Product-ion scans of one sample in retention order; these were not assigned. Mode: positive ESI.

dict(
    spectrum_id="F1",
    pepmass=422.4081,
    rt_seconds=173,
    Mz=[70.067, 71.087, 89.060, 133.086, 151.097, 169.192, 195.035, 319.284, 327.041, 334.311, 336.325, 365.348, 379.369, 387.302, 387.331, 405.356, 422.407],
    ab=[670, 299, 1041, 682, 2250, 270, 465, 10000, 439, 814, 631, 556, 2551, 252, 256, 2947, 9985]
)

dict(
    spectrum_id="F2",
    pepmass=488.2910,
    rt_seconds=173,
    Mz=[176.992, 195.033, 295.195, 313.203, 365.307, 369.236, 427.258, 428.272, 429.251, 430.273, 445.269, 486.757],
    ab=[787, 271, 4754, 443, 336, 503, 784, 364, 6429, 262, 10000, 299]
)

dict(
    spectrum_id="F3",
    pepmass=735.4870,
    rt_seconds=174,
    Mz=[184.073, 185.081, 195.033, 217.018, 295.195, 313.194, 353.276, 369.234, 379.279, 387.223, 387.246, 405.203, 405.246, 461.268, 607.462, 617.172, 625.437, 625.459, 625.477, 675.219, 699.504, 735.479],
    ab=[672, 140, 288, 152, 2245, 490, 375, 1175, 5303, 443, 456, 1179, 155, 166, 1776, 560, 193, 451, 1770, 134, 2825, 10000]
)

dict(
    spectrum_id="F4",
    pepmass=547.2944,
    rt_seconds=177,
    Mz=[195.038, 217.017, 232.982, 294.315, 324.921, 353.229, 353.268, 353.352, 427.006, 429.246, 487.023, 487.276, 547.292],
    ab=[471, 10000, 349, 641, 456, 340, 1223, 793, 1991, 524, 665, 665, 3762]
)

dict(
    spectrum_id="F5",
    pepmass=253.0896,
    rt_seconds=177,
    Mz=[59.063, 88.937, 114.953, 116.968, 134.978, 195.036, 253.089],
    ab=[3853, 258, 309, 7271, 621, 10000, 1142]
)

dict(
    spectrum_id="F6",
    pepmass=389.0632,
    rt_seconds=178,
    Mz=[116.968, 134.979, 195.036, 371.054, 389.063],
    ab=[2922, 417, 10000, 2102, 724]
)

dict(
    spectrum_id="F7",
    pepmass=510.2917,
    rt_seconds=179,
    Mz=[86.100, 104.108, 125.000, 167.978, 184.073, 283.178, 390.975, 449.238, 493.406, 510.292],
    ab=[409, 2514, 468, 563, 2897, 303, 258, 4617, 207, 10000]
)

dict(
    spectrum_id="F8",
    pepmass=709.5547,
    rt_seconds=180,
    Mz=[353.266, 379.281, 709.554],
    ab=[2783, 10000, 745]
)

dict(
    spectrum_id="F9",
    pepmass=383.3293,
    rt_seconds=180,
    Mz=[59.063, 95.091, 112.920, 197.135, 383.326],
    ab=[282, 287, 234, 206, 10000]
)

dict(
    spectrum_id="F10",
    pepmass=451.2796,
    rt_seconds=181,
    Mz=[59.062, 195.031, 390.967, 391.209],
    ab=[5554, 544, 10000, 770]
)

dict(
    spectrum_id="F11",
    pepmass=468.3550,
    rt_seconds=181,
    Mz=[62.064, 142.026, 155.009, 283.171, 294.314, 295.317, 296.324, 312.325, 313.325, 314.333, 393.299, 394.297, 425.301, 448.341, 450.326, 466.823],
    ab=[521, 607, 743, 688, 6514, 3708, 10000, 1619, 1097, 4745, 630, 2074, 3999, 439, 9698, 388]
)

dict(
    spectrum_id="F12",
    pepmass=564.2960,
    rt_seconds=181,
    Mz=[161.962, 443.220, 461.229, 504.272, 505.287, 564.293],
    ab=[373, 5630, 1415, 10000, 238, 3765]
)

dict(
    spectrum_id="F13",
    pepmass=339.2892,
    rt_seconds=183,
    Mz=[59.063, 81.072, 83.086, 98.976, 114.960, 149.132, 158.997, 159.030, 180.979, 195.038, 219.018, 219.052, 247.242, 256.963, 256.989, 265.252, 279.040, 279.092, 309.327, 321.206, 322.309, 339.288],
    ab=[203, 205, 313, 1246, 250, 195, 2439, 310, 231, 446, 1091, 527, 193, 1221, 335, 420, 185, 359, 540, 286, 529, 10000]
)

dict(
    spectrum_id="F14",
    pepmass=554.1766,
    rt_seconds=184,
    Mz=[73.049, 207.032, 223.063, 266.999, 281.051, 285.008, 297.081, 341.020, 355.069, 371.100, 445.123, 519.139, 537.147, 554.176],
    ab=[230, 1006, 2800, 2104, 2622, 216, 747, 399, 7290, 10000, 378, 408, 969, 2054]
)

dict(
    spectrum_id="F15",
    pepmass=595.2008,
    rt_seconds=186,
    Mz=[59.063, 238.999, 256.974, 401.193, 414.939, 414.956, 441.145, 449.250, 457.340, 474.846, 474.967, 477.251, 489.173, 510.290, 533.189, 533.268, 535.207, 535.226, 535.265, 535.288, 537.236, 595.205],
    ab=[2952, 491, 185, 5376, 294, 1117, 485, 1407, 185, 252, 189, 630, 191, 3130, 200, 467, 801, 167, 1135, 634, 268, 10000]
)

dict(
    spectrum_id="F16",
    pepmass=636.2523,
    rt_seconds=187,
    Mz=[100.112, 184.070, 195.034, 339.879, 441.985, 442.390, 463.004, 494.917, 495.366, 495.391, 514.242, 522.947, 525.015, 534.986, 541.041, 553.011, 554.259, 576.087, 576.233, 618.000, 619.428, 636.244],
    ab=[3230, 438, 801, 1157, 2263, 453, 2007, 559, 998, 798, 325, 574, 945, 249, 1251, 1350, 253, 258, 258, 1071, 357, 10000]
)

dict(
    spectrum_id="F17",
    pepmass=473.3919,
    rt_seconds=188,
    Mz=[70.070, 88.077, 116.969, 173.133, 195.034, 201.041, 228.193, 237.079, 244.192, 279.093, 295.181, 336.190, 473.390],
    ab=[310, 6333, 801, 168, 2413, 145, 129, 446, 864, 1251, 132, 281, 10000]
)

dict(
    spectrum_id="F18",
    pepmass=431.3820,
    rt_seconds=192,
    Mz=[114.951, 116.967, 134.978, 195.036, 217.029, 237.083, 244.201, 311.293, 321.206, 321.221, 414.312, 431.388],
    ab=[217, 1689, 381, 6831, 223, 10000, 316, 1203, 1086, 272, 411, 3259]
)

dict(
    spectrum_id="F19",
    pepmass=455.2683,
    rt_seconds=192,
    Mz=[85.030, 261.108, 291.034, 321.208, 329.198, 339.215, 339.227, 395.246, 438.360, 455.264],
    ab=[254, 882, 1041, 10000, 286, 290, 508, 3121, 330, 6300]
)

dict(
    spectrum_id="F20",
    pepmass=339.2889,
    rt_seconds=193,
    Mz=[83.086, 95.084, 98.976, 100.116, 114.962, 116.968, 158.997, 195.038, 196.040, 219.016, 219.053, 240.196, 256.956, 256.965, 256.975, 279.027, 279.076, 279.227, 303.242, 321.250, 322.200, 339.286],
    ab=[189, 217, 1742, 178, 382, 722, 3340, 559, 374, 1515, 1130, 207, 262, 452, 785, 223, 223, 223, 233, 665, 533, 10000]
)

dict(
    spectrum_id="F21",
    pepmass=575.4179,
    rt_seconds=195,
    Mz=[59.063, 195.034, 217.012, 230.970, 231.058, 232.985, 310.275, 381.251, 381.298, 387.304, 455.259, 471.245, 499.346, 499.364, 515.245, 515.287, 516.311, 517.245, 517.274, 517.352, 517.379, 575.413],
    ab=[886, 576, 218, 182, 207, 519, 275, 281, 219, 1315, 239, 486, 313, 858, 445, 254, 309, 1538, 255, 255, 582, 10000]
)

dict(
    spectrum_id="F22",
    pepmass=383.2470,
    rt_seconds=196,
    Mz=[309.206, 323.226, 324.231, 341.232, 383.250],
    ab=[255, 10000, 311, 1084, 1885]
)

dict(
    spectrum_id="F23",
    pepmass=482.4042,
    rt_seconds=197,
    Mz=[57.072, 89.061, 133.087, 177.105, 177.117, 195.039, 195.120, 196.038, 221.127, 223.067, 225.057, 283.050, 283.175, 310.221, 341.298, 341.313, 367.284, 373.102, 441.315, 465.375, 482.399],
    ab=[203, 931, 901, 239, 358, 1002, 376, 377, 267, 402, 135, 603, 4817, 1580, 994, 1904, 945, 693, 565, 387, 10000]
)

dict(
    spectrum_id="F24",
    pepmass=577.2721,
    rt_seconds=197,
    Mz=[232.982, 250.992, 293.001, 367.282, 503.232, 503.257, 517.252, 535.259, 577.274],
    ab=[3113, 370, 808, 215, 314, 209, 10000, 842, 1144]
)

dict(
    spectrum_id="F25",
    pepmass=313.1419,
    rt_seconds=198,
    Mz=[65.044, 81.071, 91.055, 121.023, 149.024, 205.081, 239.069, 278.213, 296.192, 296.231, 313.145],
    ab=[782, 262, 8584, 427, 10000, 5776, 300, 648, 2338, 3005, 1030]
)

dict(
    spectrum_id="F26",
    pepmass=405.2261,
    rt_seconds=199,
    Mz=[59.062, 81.069, 116.967, 121.105, 134.978, 175.147, 195.034, 244.192, 314.272, 323.222, 347.237, 364.073, 387.124, 387.320, 388.305, 405.227],
    ab=[132, 240, 480, 98, 206, 235, 3862, 555, 394, 479, 166, 170, 262, 699, 1050, 10000]
)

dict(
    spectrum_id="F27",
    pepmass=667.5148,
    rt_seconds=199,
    Mz=[195.037, 309.209, 323.123, 323.225, 327.222, 334.303, 341.236, 353.239, 365.241, 383.247, 383.268, 526.392, 563.272, 607.495, 667.511],
    ab=[135, 2227, 142, 3208, 428, 128, 796, 132, 134, 625, 86, 80, 166, 2520, 10000]
)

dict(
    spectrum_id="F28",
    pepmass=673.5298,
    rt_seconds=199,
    Mz=[195.037, 328.315, 328.327, 329.241, 329.324, 367.276, 367.293, 389.269, 479.349, 517.250, 548.029, 574.295, 574.397, 578.068, 613.478, 673.526],
    ab=[321, 313, 208, 10000, 278, 2000, 367, 605, 252, 262, 1270, 368, 735, 277, 380, 5005]
)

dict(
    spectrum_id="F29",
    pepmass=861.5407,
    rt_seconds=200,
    Mz=[232.982, 325.029, 503.235, 503.264, 517.252, 535.248, 577.273, 705.484, 765.491, 801.520, 861.544],
    ab=[842, 529, 2725, 203, 5801, 214, 7236, 151, 393, 1797, 10000]
)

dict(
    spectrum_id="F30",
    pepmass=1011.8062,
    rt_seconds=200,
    Mz=[309.211, 383.245, 401.255, 635.480, 653.509, 667.513, 668.563, 727.542, 951.792, 1011.804],
    ab=[512, 317, 226, 213, 374, 10000, 233, 1075, 390, 8687]
)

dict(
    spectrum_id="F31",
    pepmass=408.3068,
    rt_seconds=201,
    Mz=[81.019, 94.028, 136.075, 149.024, 150.089, 164.104, 178.119, 192.138, 206.150, 220.168, 221.175, 222.183, 236.163, 249.171, 250.177, 266.173, 278.208, 294.173, 362.302, 391.290, 391.332, 408.307],
    ab=[1488, 561, 413, 974, 588, 688, 862, 610, 766, 875, 6978, 563, 554, 450, 10000, 2612, 387, 699, 2036, 449, 432, 4390]
)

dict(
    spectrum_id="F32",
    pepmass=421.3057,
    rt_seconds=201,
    Mz=[59.063, 88.077, 112.999, 169.021, 169.044, 174.136, 195.037, 255.931, 256.997, 309.210, 311.966, 314.002, 325.037, 326.045, 338.971, 339.209, 345.300, 358.312, 361.049, 368.327, 386.346, 404.377],
    ab=[10000, 3296, 572, 1098, 399, 608, 858, 983, 2251, 1080, 1085, 1906, 1661, 832, 1555, 3113, 571, 4485, 584, 1769, 906, 927]
)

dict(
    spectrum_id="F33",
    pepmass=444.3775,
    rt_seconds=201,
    Mz=[59.063, 100.113, 309.214, 310.213, 323.210, 323.227, 324.228, 384.247, 444.378],
    ab=[8101, 1390, 195, 497, 171, 317, 1199, 605, 10000]
)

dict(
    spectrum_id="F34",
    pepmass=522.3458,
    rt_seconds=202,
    Mz=[100.114, 116.968, 134.979, 184.071, 195.035, 522.353],
    ab=[252, 1071, 320, 674, 10000, 4224]
)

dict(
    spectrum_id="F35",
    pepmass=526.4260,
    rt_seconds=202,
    Mz=[89.063, 133.086, 177.110, 184.072, 193.019, 195.034, 195.138, 229.151, 327.201, 337.276, 341.306, 368.288, 392.211, 406.231, 466.245, 466.259, 491.370, 491.385, 509.382, 509.396, 509.421, 526.432],
    ab=[877, 791, 829, 238, 243, 217, 122, 501, 3098, 848, 359, 224, 116, 1078, 347, 735, 302, 194, 198, 329, 329, 10000]
)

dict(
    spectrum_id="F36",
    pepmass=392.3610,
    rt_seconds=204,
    Mz=[58.892, 59.063, 113.060, 116.967, 148.127, 149.026, 150.028, 168.039, 179.081, 234.206, 250.202, 271.939, 271.959, 308.335, 351.301, 392.359],
    ab=[483, 10000, 1586, 454, 511, 2461, 1781, 884, 421, 3694, 1328, 865, 346, 737, 1729, 4514]
)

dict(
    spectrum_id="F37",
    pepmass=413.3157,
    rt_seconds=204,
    Mz=[100.116, 116.984, 131.061, 146.873, 148.889, 149.071, 172.113, 232.982, 251.000, 293.005, 294.003, 311.020, 336.297, 353.025, 353.063, 353.237, 395.287, 396.299, 413.319],
    ab=[714, 226, 320, 677, 961, 499, 275, 10000, 1816, 9849, 479, 739, 1499, 393, 393, 656, 416, 1807, 6597]
)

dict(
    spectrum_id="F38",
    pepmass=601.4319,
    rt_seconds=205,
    Mz=[59.062, 237.080, 336.288, 413.313, 413.330, 467.196, 481.214, 481.238, 499.229, 525.370, 539.214, 541.235, 541.271, 542.329, 543.358, 565.380, 601.429],
    ab=[858, 126, 150, 2246, 493, 88, 2488, 90, 1097, 2291, 190, 190, 857, 381, 477, 97, 10000]
)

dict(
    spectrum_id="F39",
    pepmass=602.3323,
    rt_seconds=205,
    Mz=[59.063, 164.108, 178.117, 216.968, 217.021, 220.166, 221.176, 221.194, 222.180, 232.986, 250.177, 250.196, 266.169, 362.333, 408.298, 408.333, 413.310, 414.317, 482.214, 496.289, 500.231, 602.331],
    ab=[3029, 481, 1002, 2211, 7068, 557, 3908, 1116, 2238, 1146, 8185, 2375, 4900, 2143, 8343, 1517, 1526, 8787, 6595, 836, 3777, 10000]
)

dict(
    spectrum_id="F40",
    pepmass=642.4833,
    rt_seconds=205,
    Mz=[100.126, 132.047, 149.077, 259.157, 259.172, 336.287, 413.316, 413.338, 519.182, 525.371, 543.377, 642.484],
    ab=[280, 482, 1709, 451, 601, 2773, 10000, 1016, 213, 4736, 2827, 7500]
)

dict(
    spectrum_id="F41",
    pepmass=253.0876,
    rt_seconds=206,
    Mz=[59.063, 116.969, 134.978, 152.985, 195.036, 253.091],
    ab=[3901, 6162, 709, 330, 10000, 649]
)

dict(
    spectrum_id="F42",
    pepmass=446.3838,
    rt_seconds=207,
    Mz=[59.063, 60.066, 97.103, 101.058, 113.060, 165.087, 173.080, 179.112, 195.031, 196.041, 252.167, 349.302, 350.253, 405.325, 411.308, 411.320, 411.349, 428.397, 429.287, 429.327, 446.383],
    ab=[4395, 1720, 437, 149, 315, 380, 389, 990, 620, 828, 470, 829, 1384, 2681, 2000, 600, 3301, 1224, 306, 1992, 10000]
)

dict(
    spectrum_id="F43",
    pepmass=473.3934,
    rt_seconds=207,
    Mz=[59.063, 59.071, 88.077, 112.988, 116.968, 195.035, 201.044, 237.082, 279.094, 353.231, 396.243, 412.974, 413.240, 413.262, 414.233, 473.389],
    ab=[444, 157, 5928, 289, 1947, 6421, 385, 1569, 2686, 511, 270, 276, 138, 2715, 1106, 10000]
)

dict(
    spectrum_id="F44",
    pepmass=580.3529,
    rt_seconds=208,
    Mz=[116.969, 134.978, 184.069, 185.077, 195.035, 580.354],
    ab=[681, 215, 540, 271, 10000, 2622]
)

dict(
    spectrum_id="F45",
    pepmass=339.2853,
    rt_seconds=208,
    Mz=[59.067, 67.054, 88.080, 98.976, 114.963, 152.926, 158.999, 159.031, 180.981, 195.037, 195.050, 219.016, 219.046, 219.062, 256.967, 274.982, 278.055, 279.054, 321.259, 339.286],
    ab=[410, 175, 100, 1282, 572, 396, 2769, 404, 431, 149, 298, 790, 711, 316, 1431, 177, 356, 1605, 574, 10000]
)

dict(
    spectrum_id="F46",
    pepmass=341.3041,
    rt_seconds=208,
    Mz=[59.064, 151.056, 152.056, 153.072, 161.850, 165.073, 171.074, 215.031, 251.060, 324.261],
    ab=[10000, 907, 1364, 1369, 938, 1185, 1447, 1081, 584, 1993]
)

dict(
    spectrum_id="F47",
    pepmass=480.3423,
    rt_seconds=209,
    Mz=[59.063, 121.101, 155.007, 223.066, 281.046, 297.090, 297.105, 308.296, 308.329, 308.347, 326.340, 339.288, 341.021, 406.292, 406.325, 462.332, 480.344],
    ab=[95, 90, 255, 714, 275, 354, 212, 72, 3181, 875, 1604, 1603, 227, 248, 165, 1349, 10000]
)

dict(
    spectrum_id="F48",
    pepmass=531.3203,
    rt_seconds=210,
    Mz=[119.085, 133.068, 135.089, 187.028, 195.039, 205.031, 205.044, 217.016, 323.220, 390.376, 390.385, 390.966, 397.204, 401.308, 415.272, 415.286, 471.285, 471.310, 531.320],
    ab=[5638, 1069, 170, 1000, 2860, 209, 419, 862, 2892, 4047, 578, 1735, 1458, 586, 497, 596, 635, 635, 10000]
)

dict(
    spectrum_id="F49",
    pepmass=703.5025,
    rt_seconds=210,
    Mz=[89.060, 125.000, 133.085, 184.072, 199.124, 243.152, 265.156, 341.339, 641.256, 643.313, 661.317, 662.289, 694.977, 695.006, 703.507],
    ab=[156, 77, 429, 1403, 58, 258, 269, 76, 105, 402, 532, 479, 763, 1017, 10000]
)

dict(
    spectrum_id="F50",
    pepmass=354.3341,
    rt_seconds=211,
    Mz=[55.063, 59.052, 59.059, 62.064, 87.048, 89.063, 100.110, 100.115, 103.076, 175.133, 195.034, 232.984, 293.004, 294.005, 294.045, 319.263, 337.308, 354.335],
    ab=[295, 661, 153, 991, 123, 250, 397, 265, 3801, 4229, 739, 404, 453, 2496, 681, 237, 2361, 10000]
)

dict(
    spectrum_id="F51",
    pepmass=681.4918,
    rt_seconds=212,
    Mz=[89.060, 133.091, 177.111, 385.382, 559.226, 584.476, 672.975, 681.486],
    ab=[311, 443, 146, 861, 1038, 530, 3271, 10000]
)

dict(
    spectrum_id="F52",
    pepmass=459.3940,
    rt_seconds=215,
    Mz=[59.063, 84.095, 100.113, 101.117, 111.024, 195.033, 265.142, 273.069, 323.226, 324.227, 324.249, 325.216, 325.229, 338.961, 371.173, 399.244],
    ab=[4836, 479, 10000, 3437, 551, 1399, 425, 432, 3366, 3059, 471, 1649, 4555, 962, 755, 2786]
)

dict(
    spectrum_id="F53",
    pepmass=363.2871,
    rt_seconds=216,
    Mz=[57.073, 116.982, 149.024, 195.034, 286.220, 363.288],
    ab=[275, 295, 2133, 825, 154, 10000]
)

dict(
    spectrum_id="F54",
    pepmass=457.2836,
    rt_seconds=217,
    Mz=[85.031, 232.981, 323.225, 341.237, 345.950, 396.990, 397.261, 398.335, 415.272, 457.285],
    ab=[431, 323, 10000, 1118, 232, 414, 1448, 318, 254, 8169]
)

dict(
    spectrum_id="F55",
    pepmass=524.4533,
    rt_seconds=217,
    Mz=[89.058, 100.114, 104.108, 184.074, 195.130, 323.227, 330.335, 339.289, 462.239, 464.285, 506.356, 507.423, 524.452],
    ab=[287, 1316, 1033, 8751, 1131, 364, 736, 2983, 435, 3052, 5856, 9672, 10000]
)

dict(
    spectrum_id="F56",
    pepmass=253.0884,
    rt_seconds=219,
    Mz=[59.063, 114.954, 116.968, 134.978, 152.987, 195.036, 253.087],
    ab=[4021, 331, 7241, 484, 240, 10000, 908]
)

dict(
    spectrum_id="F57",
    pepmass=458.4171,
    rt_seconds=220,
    Mz=[55.055, 83.088, 100.113, 323.225, 324.228, 341.246, 342.240, 368.258, 380.252, 398.259, 398.277, 441.314, 441.323, 458.413],
    ab=[261, 767, 10000, 2964, 9429, 731, 1301, 253, 257, 388, 777, 462, 277, 5757]
)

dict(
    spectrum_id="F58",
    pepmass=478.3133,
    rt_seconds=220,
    Mz=[88.079, 100.112, 195.037, 223.064, 284.302, 419.300],
    ab=[3216, 10000, 2393, 3411, 3852, 1755]
)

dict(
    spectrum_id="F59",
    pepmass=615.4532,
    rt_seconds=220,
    Mz=[73.064, 85.103, 89.062, 133.086, 177.112, 195.030, 195.040, 243.148, 309.197, 323.227, 327.209, 421.174, 457.261, 480.799, 481.210, 490.059, 495.226, 555.248, 606.939, 606.957, 615.456],
    ab=[158, 128, 258, 529, 461, 193, 226, 288, 569, 498, 167, 379, 296, 202, 1888, 767, 103, 5068, 2333, 910, 10000]
)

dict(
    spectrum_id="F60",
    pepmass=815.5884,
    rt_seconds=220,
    Mz=[323.226, 341.236, 397.262, 415.273, 457.281, 663.518, 681.506, 681.536, 755.567, 815.589],
    ab=[2260, 311, 892, 515, 9438, 917, 254, 622, 3962, 10000]
)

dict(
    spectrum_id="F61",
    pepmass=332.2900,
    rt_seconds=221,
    Mz=[91.055, 120.089, 149.064, 185.114, 207.023, 223.066, 225.064, 239.239, 240.274, 271.933, 332.288],
    ab=[1097, 560, 1951, 522, 368, 764, 383, 198, 594, 632, 10000]
)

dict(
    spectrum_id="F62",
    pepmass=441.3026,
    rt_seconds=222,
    Mz=[100.111, 127.023, 153.002, 157.037, 175.046, 307.249, 341.294, 364.200, 367.271, 382.302, 383.300, 423.283, 423.296, 423.328, 441.303],
    ab=[92, 312, 456, 1155, 4146, 1697, 170, 704, 353, 1442, 541, 569, 379, 379, 10000]
)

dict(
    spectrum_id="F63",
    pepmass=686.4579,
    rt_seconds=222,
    Mz=[123.115, 149.065, 219.179, 279.119, 281.049, 310.304, 311.318, 335.184, 342.012, 359.314, 445.179, 445.213, 501.244, 545.418, 557.286, 557.330, 686.455],
    ab=[246, 270, 328, 3435, 186, 1024, 188, 1166, 819, 420, 4783, 117, 3320, 517, 2026, 392, 10000]
)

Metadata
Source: Mus musculus
Study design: Male mice of three strains (BKS, BL6, BTBR) with wild-type or db/+ or ob/+ genotypes were fed a control diet or a 54% lard high-fat diet for about 32 weeks. Lipidomics of sciatic nerve was used to find lipid changes linked to diet-induced peripheral neuropathy.
Run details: strain: BL6 (C57BL/6J); genotype: db/+ heterozygote; time: 36 weeks of age; material: sciatic nerve; treatment: high-fat diet (54% kcal lard); method: QTOF positive mode
Project: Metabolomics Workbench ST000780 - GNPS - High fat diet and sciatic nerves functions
